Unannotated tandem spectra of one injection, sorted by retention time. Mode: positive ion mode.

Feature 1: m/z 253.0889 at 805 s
69.0318(28)
89.0883(15)
111.1338(50)
113.1477(16)
121.0750(19)
125.1008(38)
127.0980(17)
128.9942(17)
137.1744(45)
139.0794(15)
141.1294(40)
147.1821(21)
153.1355(29)
155.1391(11)
165.1326(29)
167.1142(20)
169.0781(42)
169.7911(12)
175.0732(19)
177.2177(44)
183.1653(31)
193.1044(115)
193.9815(22)
195.0799(284)
196.1521(47)
197.1548(119)
205.1839(21)
208.1556(10)
209.2535(13)
211.1534(537)
217.2709(188)
221.1808(26)
226.0560(10)
235.2151(999)

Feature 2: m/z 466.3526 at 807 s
111.1308(53)
121.1640(59)
123.1332(117)
135.0368(57)
145.0364(116)
151.1615(111)
171.1230(55)
175.2145(108)
177.1521(52)
197.1244(67)
213.1337(51)
255.1650(112)
256.2118(128)
267.3015(60)
269.2695(99)
287.2776(50)
305.3091(123)
336.2815(68)
362.0652(91)
378.6689(75)
385.3006(75)
387.3349(67)
388.2214(360)
389.2594(221)
390.4713(48)
392.2886(96)
403.2506(518)
408.3665(108)
409.1740(92)
410.2797(205)
419.0296(60)
421.3479(999)
431.1323(131)
434.2075(549)
448.3836(789)
449.3140(549)

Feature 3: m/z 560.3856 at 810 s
139.1161(40)
165.0956(35)
183.0945(42)
232.0889(38)
261.0080(37)
285.2163(45)
309.3171(35)
311.2446(45)
321.1738(50)
337.2305(35)
341.1926(39)
371.0180(35)
403.3408(172)
406.4491(38)
435.4111(52)
455.2806(119)
457.2853(38)
459.2817(86)
462.4834(70)
465.1047(42)
471.4631(51)
479.3761(145)
484.3763(40)
485.3841(109)
487.2651(95)
497.4057(271)
500.3589(109)
502.3801(35)
504.3827(44)
515.3391(999)
524.3576(85)
525.3782(132)
528.0447(95)
530.4404(34)
542.3796(403)
543.4501(243)

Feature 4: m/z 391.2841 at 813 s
113.0686(370)
149.0111(996)
166.9977(204)
237.1835(10)
259.0760(16)
261.0074(241)
279.1234(999)
328.2981(18)
331.2424(20)
333.2553(13)
335.1942(14)
346.2494(26)
373.3314(68)
374.1321(18)

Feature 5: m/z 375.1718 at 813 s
263.0469(506)
319.1096(999)
375.1724(511)

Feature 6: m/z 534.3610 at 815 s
176.9919(19)
195.0027(31)
195.2395(17)
222.0149(23)
268.1004(16)
320.8198(16)
340.2899(19)
375.1703(87)
376.1749(371)
377.1782(438)
431.2356(29)
432.2375(444)
433.2399(999)
474.8709(30)
475.2440(29)
488.3001(112)
489.3032(748)
507.9159(17)
534.3605(316)

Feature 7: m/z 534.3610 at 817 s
431.1903(14)
432.2282(104)
433.2214(190)
487.3451(13)
488.3369(216)
489.2764(999)
490.0011(53)
516.1950(11)

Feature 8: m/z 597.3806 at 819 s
195.0775(206)
313.1553(169)
315.3712(75)
355.4016(245)
398.1710(107)
409.3054(115)
412.3724(84)
415.1182(81)
482.5089(111)
483.3340(146)
488.4857(102)
490.4568(130)
493.4892(150)
494.1172(84)
496.4252(115)
513.3510(111)
515.0384(193)
521.6069(258)
524.2409(121)
525.5367(74)
534.3229(405)
535.0435(134)
537.4898(231)
538.4312(209)
539.4646(462)
541.2488(724)
551.4054(97)
552.4147(643)
553.3436(203)
557.4692(138)
567.2051(190)
579.1783(999)
580.2711(260)
580.8963(83)
587.8310(244)
588.4726(118)

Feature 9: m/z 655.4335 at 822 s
369.2921(13)
371.4106(26)
470.4333(25)
516.4192(16)
538.5493(12)
543.2559(88)
544.3683(19)
545.3662(300)
570.7017(10)
573.3137(10)
574.5651(12)
597.4136(145)
599.3200(999)
600.2757(92)
601.1179(12)
606.4042(11)
607.3336(14)
610.2786(21)
637.3146(27)
638.5566(19)

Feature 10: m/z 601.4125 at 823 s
177.2194(53)
351.3173(56)
394.4355(95)
413.4138(95)
414.3646(113)
415.3228(69)
428.1984(69)
461.1913(60)
471.4746(56)
482.9340(52)
488.2807(110)
502.3271(159)
503.3983(119)
504.4154(63)
507.3622(68)
511.1306(64)
513.1758(132)
516.3310(999)
519.2668(74)
525.6100(92)
527.4792(112)
529.6650(73)
538.4368(173)
539.4028(64)
540.2119(69)
541.4139(99)
542.2595(98)
543.2267(295)
544.3336(75)
545.3646(361)
553.8974(59)
556.3843(195)
565.7792(125)
573.1130(159)
583.4524(269)
584.4666(661)

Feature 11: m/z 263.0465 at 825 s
135.1469(27)
136.0900(72)
139.0888(16)
155.1075(31)
165.0455(37)
167.1237(19)
169.2171(31)
173.2129(60)
175.1655(114)
181.1985(15)
183.0343(19)
185.1859(69)
188.9945(101)
189.9301(26)
191.1104(23)
197.1186(23)
203.0539(34)
203.9255(21)
204.9738(96)
207.0513(33)
217.1818(89)
219.1827(80)
221.0462(61)
235.1851(34)
245.2209(999)
246.2547(34)

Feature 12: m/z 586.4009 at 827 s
247.1972(16)
272.0330(15)
279.1567(26)
307.2875(16)
309.2965(34)
377.2348(17)
409.3705(21)
416.3532(17)
431.3056(167)
440.9689(14)
454.3028(27)
463.3575(17)
465.2680(24)
466.8453(15)
470.2602(27)
477.4349(19)
486.1140(20)
487.2415(999)
488.3742(26)
493.2670(17)
505.2304(58)
521.3483(14)
523.3703(50)
525.3787(27)
526.3019(220)
527.2220(17)
528.2630(27)
530.2448(33)
541.2940(73)
542.3014(40)
545.3396(154)
551.2669(30)
552.0340(14)
568.2122(76)
569.4067(280)
571.4620(23)

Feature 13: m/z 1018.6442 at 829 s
361.0867(46)
403.1838(12)
488.4325(19)
508.5845(14)
509.4164(17)
516.4396(20)
517.2608(23)
531.3435(800)
532.3416(999)
543.3862(26)
580.1479(13)
617.8467(15)
644.1019(34)
687.3951(14)
699.7551(12)
734.1881(26)
805.3689(24)
872.7014(30)
874.6296(32)
878.7295(67)
900.3367(25)
901.6705(11)
916.1438(23)
930.5508(43)
931.7023(44)
933.5294(34)
957.2588(10)
960.7494(22)
963.0571(107)
965.5776(13)
971.1471(53)
1000.6090(140)
1001.5992(13)
1003.1132(37)
1010.3164(44)

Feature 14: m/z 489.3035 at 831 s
174.8570(16)
221.2123(14)
223.9957(14)
225.8180(14)
320.1154(56)
321.1158(92)
334.0007(15)
375.1666(146)
376.1756(645)
377.1782(999)
428.2927(14)
432.2393(85)
433.2404(385)

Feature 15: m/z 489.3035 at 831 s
376.1552(70)
377.2452(109)
431.3899(29)
432.2787(310)
433.2085(999)
433.8675(41)

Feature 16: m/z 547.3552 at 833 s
362.3727(17)
405.3797(76)
431.2289(10)
442.4453(13)
446.3144(16)
487.3028(180)
488.3719(140)
489.3684(21)
491.3708(15)
501.5024(71)
502.3220(999)
528.4386(12)
529.3198(129)
530.3798(172)

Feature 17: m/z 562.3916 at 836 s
168.9976(35)
187.0561(35)
219.2534(30)
266.2038(31)
277.2734(31)
371.3675(28)
398.2855(26)
401.8613(29)
431.2434(66)
432.2910(38)
433.3359(57)
444.3661(28)
445.1995(52)
461.3087(49)
465.1282(32)
471.4038(48)
474.4471(35)
484.3994(33)
485.2997(39)
486.2573(27)
487.2694(999)
488.4187(67)
489.3577(168)
499.2216(179)
502.1084(27)
505.5159(52)
506.2711(141)
515.6127(65)
517.2655(870)
518.1875(52)
521.4031(44)
526.4222(40)
534.4313(32)
544.3489(263)
545.4010(360)
553.3842(66)

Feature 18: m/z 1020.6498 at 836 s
297.0068(233)
502.2388(184)
518.3729(87)
531.3209(94)
532.2570(828)
533.4526(999)
534.2341(450)
536.2670(119)
571.0739(146)
655.5413(256)
678.7228(169)
700.2275(68)
734.0675(63)
755.6259(208)
777.5952(146)
803.6794(50)
806.4752(86)
834.9435(722)
835.9087(164)
875.6021(86)
880.7560(404)
891.3011(213)
921.4177(197)
931.5734(98)
933.6648(562)
937.2131(153)
940.8076(315)
960.4827(244)
962.5775(182)
963.5115(143)
976.8060(372)
977.5028(225)
984.2611(160)
986.7378(257)
988.8463(170)
1002.7476(427)

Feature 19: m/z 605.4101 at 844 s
265.1782(32)
267.1830(15)
545.5335(18)
546.3861(210)
547.3431(999)
560.3201(18)
587.5170(13)

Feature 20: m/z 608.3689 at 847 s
262.1286(79)
267.1847(79)
325.2393(77)
364.2291(85)
423.3944(168)
433.2583(208)
469.1749(124)
472.2376(228)
476.2812(100)
478.3905(155)
487.2095(98)
489.3115(106)
492.5926(79)
505.3371(181)
506.2784(124)
507.3271(112)
510.3937(102)
519.3721(111)
523.3586(91)
527.2884(119)
533.3474(333)
545.3485(295)
546.5962(114)
547.3470(129)
548.2909(89)
549.4418(281)
550.5626(149)
552.2610(211)
553.1332(168)
560.4875(108)
562.2745(76)
563.4436(443)
571.2202(73)
573.4028(76)
590.3503(999)
591.3157(587)

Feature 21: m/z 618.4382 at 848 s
132.1696(15)
149.1452(14)
165.0070(16)
221.2350(14)
255.1557(13)
291.2886(60)
323.3758(16)
335.3222(30)
341.0771(18)
423.4095(16)
447.3194(90)
463.3467(25)
485.4494(24)
501.4879(13)
519.2960(56)
520.3458(20)
529.4487(31)
530.3612(19)
531.3435(37)
537.4486(17)
541.3690(18)
542.7259(14)
543.5745(13)
546.4513(42)
555.4174(65)
558.1339(21)
559.1777(43)
560.3156(212)
561.1351(17)
562.4690(14)
572.5328(43)
573.4552(999)
583.4519(21)
599.8083(17)
600.4811(144)
601.3304(52)

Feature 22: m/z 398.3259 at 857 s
85.0115(122)
123.1003(14)
135.0547(17)
139.1538(22)
144.1582(16)
157.0039(46)
163.1480(17)
167.1091(10)
195.1653(15)
199.0360(14)
213.1446(11)
219.1932(110)
227.0558(47)
237.2774(191)
241.0636(66)
255.2202(139)
256.1285(10)
269.1648(134)
283.1441(67)
293.2010(13)
297.1858(35)
299.1422(54)
335.2747(41)
338.2016(22)
339.2164(999)
340.2073(65)
342.2277(37)
353.2777(122)
355.9998(14)
362.2355(18)
370.2774(33)
380.2503(82)
381.2746(55)

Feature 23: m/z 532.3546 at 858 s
319.1093(42)
375.1722(999)
431.2346(805)
487.2970(265)
532.3535(46)

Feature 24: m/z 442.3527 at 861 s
95.1271(76)
109.0806(38)
123.0586(102)
125.0677(61)
137.0178(74)
144.0565(59)
144.9759(464)
147.0827(42)
149.1363(36)
151.0907(86)
157.0077(40)
165.1781(63)
175.0881(52)
179.1700(41)
189.1921(44)
204.1641(37)
221.1770(296)
239.1653(835)
245.2286(315)
263.1963(233)
269.2794(34)
270.2850(82)
271.1526(243)
281.2292(80)
283.1954(32)
299.2336(42)
309.2948(33)
337.2014(34)
361.2840(33)
365.3490(108)
379.3159(166)
383.2506(745)
397.2680(999)
398.4615(48)
424.2713(189)
425.2198(67)

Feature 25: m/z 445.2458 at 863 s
97.1022(90)
103.9893(81)
133.9057(67)
145.0498(165)
146.0526(128)
147.0532(106)
149.0447(150)
247.9053(77)
283.0060(74)
324.9894(87)
333.0894(158)
341.0195(252)
359.0290(344)
389.1506(999)
393.1342(76)

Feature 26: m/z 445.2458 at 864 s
155.0687(11)
183.0802(13)
241.2386(12)
325.2115(10)
340.9143(67)
364.2764(16)
382.2722(23)
384.3777(14)
385.3896(31)
387.0534(18)
389.1479(149)
399.4245(11)
400.3036(60)
401.3506(16)
427.3422(48)
429.0628(999)

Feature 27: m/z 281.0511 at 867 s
95.1241(28)
104.9759(19)
111.1315(57)
113.0265(22)
123.0262(29)
137.1201(31)
139.1519(31)
141.0322(25)
149.1383(75)
161.1884(24)
163.1822(27)
165.1319(30)
167.1829(25)
171.1718(17)
180.1218(19)
181.0405(23)
183.0604(33)
185.1967(25)
191.2239(35)
193.0330(22)
197.1391(29)
207.1203(60)
211.1928(18)
219.0197(22)
221.0967(493)
221.9339(22)
222.9401(39)
225.2803(25)
235.2583(58)
239.2110(32)
240.0801(26)
245.2281(254)
253.1287(78)
262.2192(123)
263.1582(999)
264.2043(51)

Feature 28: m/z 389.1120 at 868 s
93.0693(348)
249.9804(242)
321.1010(271)
324.7612(248)
329.2907(273)
333.0874(611)
333.1347(999)
343.0755(222)
355.0455(252)
370.9269(234)

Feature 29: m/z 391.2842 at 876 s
113.0541(312)
148.9441(909)
166.9384(222)
261.0072(230)
279.0887(999)
279.8282(22)
328.2733(11)
331.1700(20)
333.0597(10)
335.0725(27)
346.1755(37)
355.2741(18)
373.2478(81)
374.2229(17)

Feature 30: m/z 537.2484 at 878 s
147.0651(81)
149.0446(999)
150.0435(222)
167.0548(209)
168.0529(36)
184.0731(244)
185.0772(45)
207.0300(28)
208.1289(26)
221.0838(172)
222.0846(104)
223.0633(115)
224.0643(37)
225.0428(119)
226.0436(49)
239.0945(41)
240.0954(50)
281.0509(778)
282.0512(754)
283.0299(43)
288.3378(24)
299.0614(951)
300.0619(939)
326.9663(78)
327.9655(115)
341.0167(85)
342.0180(112)
344.9758(283)
345.9757(360)
356.0699(31)
359.0275(79)
360.0268(134)
386.8036(25)
415.0386(64)
416.0360(257)
529.9554(24)

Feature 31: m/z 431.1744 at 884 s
158.9680(42)
201.1646(18)
208.9749(47)
213.1370(17)
215.0507(115)
223.0313(38)
225.0495(11)
237.0646(47)
241.1616(78)
243.1270(60)
271.1680(211)
279.0960(68)
297.1644(15)
311.2463(39)
318.9450(320)
319.8140(16)
320.8659(394)
321.8397(35)
335.1420(664)
336.0206(25)
341.0311(10)
342.2744(32)
343.0290(97)
349.2939(13)
353.2323(84)
368.2592(25)
371.0616(19)
375.1134(999)
376.0795(31)
385.3903(11)
386.3767(52)
413.1746(79)

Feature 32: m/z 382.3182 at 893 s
97.0730(17)
99.0722(15)
103.0638(999)
140.0224(11)
163.1124(16)
175.0719(739)
250.0820(13)
263.2890(12)
294.2864(15)
301.2451(18)
308.2816(19)
309.2243(15)
314.2896(11)
319.3468(30)
322.1549(36)
322.9552(11)
324.2086(14)
325.2329(26)
326.2762(12)
327.2148(11)
336.3665(24)
337.2209(316)
338.1358(41)
339.2759(14)
346.1093(40)
354.3196(12)
355.1917(12)
364.2720(233)
365.2612(90)
366.3400(21)

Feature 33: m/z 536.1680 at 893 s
100.1122(11)
147.0659(46)
149.0448(505)
167.0553(85)
184.0731(131)
221.0842(128)
223.0635(110)
225.0421(27)
239.0951(55)
281.0511(821)
283.0282(13)
297.0823(22)
299.0617(999)
326.9664(39)
341.0178(124)
344.9761(157)
355.0691(19)
359.0283(170)
399.0096(10)
415.0366(607)
503.1069(77)

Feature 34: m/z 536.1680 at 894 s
183.9857(21)
281.0148(250)
478.2975(17)
491.4577(12)
503.1067(388)
504.0001(12)
518.5031(114)
519.1263(999)
519.9224(22)

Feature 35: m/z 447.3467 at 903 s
85.0860(180)
99.1372(161)
121.1115(51)
123.1151(53)
135.0761(39)
137.1640(42)
141.0033(795)
149.0273(90)
157.0346(90)
163.0696(43)
167.0208(41)
171.2003(37)
177.1093(57)
185.1350(37)
203.1522(71)
243.1860(55)
245.2445(73)
259.1958(93)
269.2874(116)
287.2312(57)
289.0240(999)
289.9029(49)
305.1744(98)
307.1615(370)
319.1664(83)
365.1969(69)
384.2168(78)
387.2086(40)
388.2519(40)
389.2982(237)
391.1213(951)
392.0477(46)
402.2127(91)
429.4283(169)
430.3666(103)
431.0828(615)

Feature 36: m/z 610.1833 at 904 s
115.1234(13)
147.0649(11)
149.0447(147)
167.0550(31)
184.0730(305)
221.0839(268)
225.0421(11)
239.0944(136)
266.9987(57)
281.0510(149)
285.0094(279)
299.0616(163)
326.9657(14)
344.9753(38)
355.0695(999)
373.0793(11)
400.9841(109)
415.0364(100)
418.9961(53)
425.3255(23)
489.0533(16)

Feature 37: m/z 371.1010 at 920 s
111.0302(11)
129.0372(79)
146.9855(64)
195.0088(94)
241.0959(106)
259.1023(298)
268.2389(22)
269.0230(15)
295.0520(33)
311.0601(38)
325.2486(15)
326.2205(20)
328.9854(287)
329.9379(13)
353.0427(112)
354.2087(28)
355.0609(999)
355.9052(16)

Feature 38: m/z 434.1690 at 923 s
148.9904(16)
166.9943(15)
213.1139(13)
290.2789(18)
297.0437(183)
320.9737(41)
321.9620(21)
322.9435(59)
323.9325(16)
324.9332(20)
329.1575(10)
353.1283(19)
371.1550(107)
374.1921(11)
377.2526(16)
378.1725(19)
385.8350(11)
387.6818(41)
389.0229(999)
389.9851(14)
415.4196(13)
416.2473(46)
417.1767(15)

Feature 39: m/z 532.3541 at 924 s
319.1095(46)
375.1721(999)
431.2346(784)
487.2971(277)
532.3528(47)

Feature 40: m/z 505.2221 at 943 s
137.0987(11)
175.0401(13)
195.0904(16)
229.1355(13)
281.2213(15)
282.2404(12)
283.1230(20)
311.6692(13)
341.2073(13)
362.2802(45)
364.3616(65)
385.1179(12)
391.3794(12)
416.6614(17)
429.0419(15)
431.3501(15)
441.7577(11)
442.4041(42)
443.6705(18)
444.6700(33)
445.3594(31)
445.9937(12)
447.2383(33)
448.2776(11)
449.2823(42)
459.3532(22)
460.3278(87)
463.2945(19)
463.9775(17)
469.2912(21)
477.1622(13)
485.4345(36)
486.4667(45)
487.3808(550)
488.3469(999)
489.4776(21)

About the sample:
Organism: Mus musculus
Acquired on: LTQ Orbitrap Velos Pro
Preparation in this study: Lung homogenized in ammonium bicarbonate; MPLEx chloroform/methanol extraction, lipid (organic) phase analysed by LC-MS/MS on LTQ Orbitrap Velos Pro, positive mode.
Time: 1 days
Method: lipidomics LC-MS/MS positive mode, LTQ Orbitrap Velos Pro
Material: lung
Title: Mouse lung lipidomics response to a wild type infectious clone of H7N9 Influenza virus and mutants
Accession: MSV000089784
